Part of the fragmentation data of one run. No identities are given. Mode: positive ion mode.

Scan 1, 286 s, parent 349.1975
349.194(100)
347.182(8)
347.159(5)
333.223(5)
333.211(4)
331.260(11)
330.179(4)
326.957(7)
313.177(7)
310.089(3)
305.144(7)
294.199(3)
292.169(7)
271.232(6)
267.246(4)
261.065(1)
254.992(8)
251.168(5)
237.107(3)
234.085(9)
221.096(4)
217.169(9)
209.156(7)
207.102(3)
203.072(5)
197.017(7)
195.086(5)
171.873(3)
151.098(6)
151.034(4)
107.083(6)

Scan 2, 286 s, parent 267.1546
265.250(59)
265.137(38)
251.197(100)
250.171(53)
249.177(52)
249.154(41)
248.108(59)
230.157(39)
223.139(56)
209.112(46)
207.135(40)
149.087(53)
115.011(26)
113.093(94)
105.037(24)

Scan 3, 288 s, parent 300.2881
300.285(100)
291.133(2)
285.165(3)
284.234(3)
283.197(3)
283.137(3)
282.110(2)
281.237(3)
281.195(2)
281.124(4)
280.225(2)
280.172(3)
249.048(3)
210.177(2)
209.187(3)
197.003(3)
189.072(2)
187.026(3)
183.143(3)
183.104(3)
175.102(2)
156.066(4)
153.106(4)
143.101(4)
135.081(5)
98.066(3)
97.062(3)

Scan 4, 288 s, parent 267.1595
265.176(85)
265.147(52)
263.083(90)
250.180(54)
249.119(100)
248.217(65)
247.160(83)
225.056(92)
223.101(93)
222.179(61)
220.172(34)
215.002(94)
207.163(41)
206.127(72)
204.187(59)
185.005(65)
165.130(56)
161.131(72)
109.099(32)
98.098(85)

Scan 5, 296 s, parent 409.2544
407.335(76)
407.259(68)
407.226(93)
401.160(58)
393.204(50)
373.193(87)
371.992(56)
364.247(64)
350.119(42)
347.171(57)
339.230(100)
329.018(68)
327.230(51)
326.184(71)
325.115(64)
283.144(82)
275.146(46)
269.065(42)
261.236(40)
257.192(58)
251.111(55)
251.044(43)
243.069(80)
240.210(56)
215.151(45)
205.124(57)
205.040(59)
189.087(54)
183.101(70)
177.108(74)
149.093(68)
135.117(57)
118.089(46)
111.087(81)
101.028(63)
95.092(90)

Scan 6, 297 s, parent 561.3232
561.316(56)
559.316(33)
544.319(59)
543.321(82)
526.314(20)
525.293(51)
415.237(34)
402.226(44)
401.212(72)
388.232(19)
387.239(63)
387.203(26)
383.198(16)
374.223(16)
373.222(100)
369.254(21)
369.214(24)
365.110(16)
362.176(20)
356.224(23)
355.214(44)
337.100(57)
251.149(16)
249.159(18)
245.141(54)
231.117(19)
228.129(18)
227.127(68)
213.113(53)
213.092(31)
189.113(50)
171.097(17)
167.118(18)
157.093(18)
139.076(27)
125.086(29)

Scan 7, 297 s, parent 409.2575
407.268(29)
407.232(63)
407.208(31)
407.168(58)
407.141(48)
394.277(28)
393.296(27)
393.216(35)
393.175(60)
389.263(28)
385.187(37)
377.240(36)
369.143(25)
349.195(29)
339.238(32)
339.108(27)
321.242(100)
321.207(68)
318.216(26)
311.157(31)
289.046(28)
281.074(33)
267.123(22)
252.109(32)
249.112(35)
237.095(24)
217.110(22)
210.969(30)
196.123(30)
181.080(55)
175.139(34)
167.095(28)
163.066(46)
133.087(51)
125.027(51)
113.058(36)

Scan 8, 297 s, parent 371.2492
355.195(60)
354.141(83)
352.238(60)
351.255(100)
337.202(66)
336.257(56)
334.198(48)
301.131(71)
273.136(78)
269.154(52)
243.113(52)
233.059(66)
230.185(46)
230.134(47)
229.136(46)
229.094(56)
225.084(58)
221.182(47)
193.156(57)
182.162(62)
179.135(72)
178.975(82)
177.049(82)
168.145(48)
153.063(98)
143.099(65)
140.872(51)
139.092(54)
135.107(51)
123.088(88)
115.112(57)
110.138(71)
105.067(52)
99.074(57)
83.076(81)
81.071(72)

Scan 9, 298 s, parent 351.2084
349.201(100)
349.154(43)
346.390(19)
345.154(25)
334.306(22)
333.176(78)
332.186(28)
301.046(17)
293.155(19)
292.164(24)
291.194(36)
291.116(28)
288.224(50)
279.203(36)
275.114(31)
253.111(29)
252.148(28)
247.048(37)
235.102(40)
217.110(17)
195.094(34)
191.142(25)
186.090(37)
184.033(28)
171.113(40)
148.116(37)
141.034(41)
126.058(43)
121.096(26)
107.049(29)

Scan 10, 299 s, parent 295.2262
293.194(11)
279.232(33)
278.212(11)
277.209(100)
277.153(10)
263.245(14)
261.224(16)
261.183(27)
259.213(18)
249.236(12)
243.199(11)
243.172(17)
241.194(21)
233.215(12)
208.129(17)
196.990(10)
191.112(16)
189.114(14)
181.118(14)
179.139(26)
175.104(17)
173.125(17)
167.110(38)
166.135(11)
163.103(17)
152.110(17)
149.129(19)
141.124(11)
137.132(13)
137.093(17)
135.102(11)
133.104(19)
125.095(13)
113.096(17)
107.090(13)
99.079(23)

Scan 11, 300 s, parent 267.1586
265.255(55)
265.141(80)
248.222(46)
212.997(38)
209.074(49)
197.080(52)
188.088(100)
129.052(97)

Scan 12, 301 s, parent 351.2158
351.212(100)
349.190(28)
335.240(10)
334.253(8)
333.289(8)
333.208(7)
327.176(11)
296.227(8)
295.177(10)
287.164(11)
285.052(6)
283.258(9)
267.153(12)
264.233(5)
244.958(7)
237.864(3)
211.093(7)
209.117(3)
206.116(3)
205.139(8)
196.110(9)
195.097(11)
191.106(11)
179.146(10)
170.957(9)
169.128(10)
165.085(11)
157.086(10)
149.062(10)
141.063(7)
139.113(6)
136.077(15)
113.020(10)

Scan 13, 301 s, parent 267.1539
267.155(100)
265.184(11)
249.186(16)
249.149(12)
237.183(7)
225.156(6)
215.026(3)
207.191(10)
205.151(14)
177.134(13)
155.140(10)
155.110(7)
134.105(6)
125.054(9)
111.114(12)
109.063(9)

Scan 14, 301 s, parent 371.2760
371.280(100)
369.353(17)
369.256(37)
369.124(22)
337.203(21)
335.226(30)
335.137(20)
334.188(22)
290.107(20)
279.208(30)
279.173(18)
275.195(18)
256.139(25)
253.226(20)
250.195(19)
249.056(29)
247.078(18)
245.233(33)
241.183(30)
241.116(22)
235.098(17)
214.176(24)
214.075(29)
213.061(19)
211.158(17)
199.092(23)
195.106(23)
184.150(18)
175.091(19)
171.103(28)
170.119(18)
139.080(22)
133.100(22)
121.096(20)
111.009(19)
81.068(25)

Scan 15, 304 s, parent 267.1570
267.154(100)
256.999(4)
251.228(7)
251.203(6)
250.154(5)
249.181(2)
249.150(7)
233.195(5)
231.183(4)
209.072(6)
195.032(7)
171.057(9)

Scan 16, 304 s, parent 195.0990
195.099(100)
135.094(13)

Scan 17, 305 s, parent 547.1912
545.338(9)
545.294(3)
339.115(3)
338.105(22)
337.104(100)
337.053(10)
233.075(8)

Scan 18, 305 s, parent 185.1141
167.112(100)
144.137(48)
139.116(87)
121.102(59)

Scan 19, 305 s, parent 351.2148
349.240(25)
349.208(100)
349.182(69)
336.867(4)
335.191(28)
334.300(13)
321.255(5)
319.121(13)
317.162(20)
316.308(5)
315.194(6)
315.082(15)
310.275(14)
291.738(6)
291.219(14)
264.128(21)
250.074(6)
237.101(16)
233.120(16)
227.075(16)
219.131(9)
217.141(13)
210.175(16)
209.061(21)
179.067(37)
177.099(14)
175.095(7)
151.083(29)
121.057(24)
121.031(20)
119.086(21)
118.040(22)

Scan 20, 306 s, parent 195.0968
195.095(100)
193.090(19)
193.037(5)
189.042(11)
176.119(14)
159.114(9)
107.079(16)
105.034(19)

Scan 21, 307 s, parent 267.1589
265.149(40)
251.245(38)
251.197(37)
251.167(34)
250.160(100)
249.229(35)
249.145(47)
247.248(56)
231.207(50)
224.111(40)
222.184(36)
219.150(48)
215.009(41)
199.162(50)
167.138(85)
163.018(53)
159.126(48)
137.089(46)
125.057(40)
111.077(50)
107.092(42)
97.102(52)
95.077(46)
85.065(41)

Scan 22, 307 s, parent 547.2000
545.348(3)
545.310(3)
338.107(14)
337.104(100)
233.082(13)

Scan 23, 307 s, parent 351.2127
351.210(100)
349.284(8)
349.201(68)
349.112(10)
335.223(17)
334.212(6)
333.304(14)
333.225(15)
332.201(10)
331.158(10)
327.213(8)
312.368(5)
311.156(10)
291.191(9)
291.120(13)
279.196(15)
273.184(8)
267.170(15)
263.104(9)
257.082(10)
227.216(10)
211.801(8)
209.083(11)
195.093(5)
183.107(9)
182.127(10)
179.033(13)
177.123(11)
164.078(16)
149.050(7)
139.094(9)
78.042(13)

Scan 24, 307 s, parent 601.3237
599.325(39)
598.701(16)
598.322(100)
583.310(32)
583.247(26)
565.166(14)
438.208(19)
415.219(27)
414.223(23)
413.212(55)
410.200(19)
395.206(23)
383.226(17)
377.148(17)
372.175(15)
365.142(75)
365.076(21)
364.154(16)
337.201(17)
337.103(42)
306.976(15)
303.054(17)
302.222(17)
291.206(18)
287.192(17)
261.090(14)
245.126(18)
227.128(52)
212.126(16)
199.145(19)
189.113(25)
151.069(15)
144.075(15)
125.097(14)
125.069(15)
118.072(19)

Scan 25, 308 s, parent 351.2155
351.211(100)
349.243(11)
349.200(70)
349.132(12)
335.225(17)
334.220(10)
331.179(20)
309.168(6)
305.214(7)
291.181(6)
277.213(11)
249.135(5)
243.067(8)
228.236(18)
225.132(8)
225.100(4)
221.152(14)
215.188(11)
191.171(11)
170.058(11)
167.148(6)
164.107(8)
133.069(7)
89.070(15)

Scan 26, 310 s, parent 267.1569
267.155(100)
251.074(8)
238.225(9)
232.146(5)
231.136(7)
222.043(8)
213.158(11)
211.098(11)
170.117(15)
167.112(8)
132.992(15)

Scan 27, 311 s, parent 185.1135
185.113(100)
163.937(8)
151.386(9)
85.199(5)

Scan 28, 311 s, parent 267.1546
265.158(72)
265.127(52)
261.060(38)
251.223(56)
251.197(44)
251.170(38)
250.150(47)
250.105(53)
249.147(100)
221.164(27)
209.043(71)
189.156(59)
187.152(43)
183.119(71)
166.130(57)
150.001(57)
145.026(46)
127.056(24)
125.095(71)
101.060(68)

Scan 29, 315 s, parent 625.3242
625.328(100)
623.360(7)
623.293(6)
622.037(6)
621.997(11)
599.279(5)
437.225(10)
437.187(9)
435.233(6)
389.217(6)
387.156(5)
381.190(5)
338.126(7)
337.227(6)
337.107(18)
321.216(5)
319.229(5)
312.235(6)
310.208(6)
309.115(5)
296.168(5)
294.092(5)
293.194(6)
293.161(5)
284.114(5)
239.062(5)
235.167(5)
233.080(12)
228.919(7)
227.130(5)
210.150(5)
173.116(6)
171.103(9)
167.092(5)
165.138(5)
110.059(6)

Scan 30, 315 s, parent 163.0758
163.079(100)
105.039(29)
105.020(17)

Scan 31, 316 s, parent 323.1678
323.169(100)
321.203(23)
321.162(17)
311.147(4)
305.164(7)
286.168(5)
281.100(5)
267.101(5)
259.159(10)
243.099(10)
229.118(6)
217.091(6)
207.109(8)
207.034(8)
195.177(5)
195.125(6)
193.091(5)
189.088(9)
188.088(4)
185.101(10)
177.094(4)
176.085(12)
176.068(13)
175.076(4)
173.137(9)
164.100(5)
161.062(11)
161.036(4)
157.066(11)
155.109(5)
153.082(5)
151.071(6)
151.058(6)
148.085(4)
129.071(5)
107.052(5)

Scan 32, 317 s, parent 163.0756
163.077(100)
105.034(43)

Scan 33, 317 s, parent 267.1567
267.155(100)
265.180(21)
249.146(13)
248.166(14)
241.131(18)
239.156(14)
231.143(12)
214.164(12)
206.166(17)
194.124(15)
183.135(22)
158.902(8)
154.928(20)
126.085(17)
93.071(12)

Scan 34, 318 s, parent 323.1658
323.166(100)
321.202(40)
321.188(29)
321.152(5)
321.117(16)
321.072(5)
317.154(10)
308.138(7)
307.248(8)
305.219(9)
304.156(6)
304.106(7)
303.212(13)
289.246(7)
286.076(12)
283.191(8)
279.218(10)
269.122(13)
263.144(10)
259.172(7)
257.133(9)
248.917(7)
238.090(6)
237.139(9)
217.132(7)
213.024(17)
205.130(11)
193.100(9)
189.065(9)
177.088(17)
176.081(30)
161.051(11)
153.133(11)
138.139(5)
124.059(11)
98.004(11)

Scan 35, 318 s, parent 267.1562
265.249(31)
265.171(74)
265.134(75)
261.055(75)
256.097(85)
250.180(63)
249.175(100)
249.143(83)
227.059(63)
215.026(65)
157.090(49)
155.134(86)
129.067(80)
98.988(94)

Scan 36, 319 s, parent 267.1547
265.173(100)
249.126(22)
248.178(35)
225.183(33)
213.126(21)
210.060(50)
207.175(24)
195.098(30)
165.123(43)
165.091(29)
137.095(36)

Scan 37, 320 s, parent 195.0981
195.099(100)
149.132(20)
149.090(15)
137.120(14)
105.030(25)
95.085(17)
93.058(18)

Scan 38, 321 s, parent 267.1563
267.153(100)
265.252(29)
265.182(30)
265.141(11)
251.197(20)
249.151(26)
249.101(10)
238.167(16)
233.178(23)
227.209(5)
210.870(12)
192.067(16)
123.088(11)
107.079(5)

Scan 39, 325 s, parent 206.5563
197.014(13)
195.039(10)
189.170(7)
187.039(6)
160.981(5)
160.960(11)
119.082(9)
105.033(100)

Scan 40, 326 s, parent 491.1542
489.289(22)
476.097(6)
475.309(5)
475.262(4)
475.107(24)
475.041(6)
457.273(5)
390.075(4)
389.104(5)
389.055(8)
372.080(5)
371.075(13)
363.233(4)
345.069(5)
337.204(4)
337.110(4)
335.095(13)
334.094(100)
334.025(5)
333.967(4)
267.053(7)
249.044(6)
233.076(6)
215.020(11)
197.020(6)
197.005(5)
179.008(5)
178.986(5)
174.067(4)
171.121(5)
160.989(11)
160.965(5)
149.057(17)
133.067(4)
106.033(5)
105.031(11)

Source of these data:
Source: Homo sapiens
Acquired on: maXis
Material: skin swab
Clinical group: deceased
Extract: 80% methanol
Method: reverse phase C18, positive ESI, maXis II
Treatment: decomposition of donor body outdoors
Project: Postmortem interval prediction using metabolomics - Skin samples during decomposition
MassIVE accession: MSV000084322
